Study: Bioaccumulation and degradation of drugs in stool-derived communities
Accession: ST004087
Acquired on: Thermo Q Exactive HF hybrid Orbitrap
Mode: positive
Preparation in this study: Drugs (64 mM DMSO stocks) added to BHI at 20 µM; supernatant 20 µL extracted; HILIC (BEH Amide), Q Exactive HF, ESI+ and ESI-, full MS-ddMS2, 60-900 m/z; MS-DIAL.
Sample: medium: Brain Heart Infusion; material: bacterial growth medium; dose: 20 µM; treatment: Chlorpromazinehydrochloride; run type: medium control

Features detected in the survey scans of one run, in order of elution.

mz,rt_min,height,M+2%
239.077,0.78,9.0e5,-
425.972,0.78,8.4e5,-
261.144,0.78,8.2e5,-
321.078,0.79,3.8e6,-
184.986,0.79,3.4e6,-
321.083,0.79,3.0e6,-
211.126,0.79,1.4e6,-
214.043,0.79,1.4e6,-
333.118,0.79,1.4e6,-
158.081,0.79,1.2e6,-
176.092,0.79,1.1e6,-
319.999,0.79,9.3e5,-
80.526,0.79,8.4e5,-
336.190,0.79,7.4e5,-
70.066,0.79,7.3e5,-
238.107,0.79,7.3e5,-
168.113,0.79,7.1e5,-
181.988,0.79,6.8e5,-
255.134,0.79,6.5e5,-
328.915,0.79,1.4e6,-
139.988,0.79,1.2e6,-
358.056,0.79,1.1e6,-
363.053,0.79,6.0e5,-
321.071,0.80,1.9e6,-
197.092,0.80,1.6e6,-
280.043,0.80,8.0e5,-
80.275,0.81,3.9e6,-
246.014,0.81,2.2e6,-
321.203,0.81,1.8e6,-
437.117,0.81,1.6e6,-
321.135,0.81,1.4e6,-
224.012,0.81,7.5e5,-
216.040,0.81,4.2e5,-
60.045,0.81,3.6e6,-
185.097,0.81,2.9e6,-
110.065,0.81,1.7e6,-
80.525,0.81,1.3e6,-
423.103,0.81,1.1e6,-
324.109,0.81,5.9e5,-
120.066,0.81,5.1e5,-
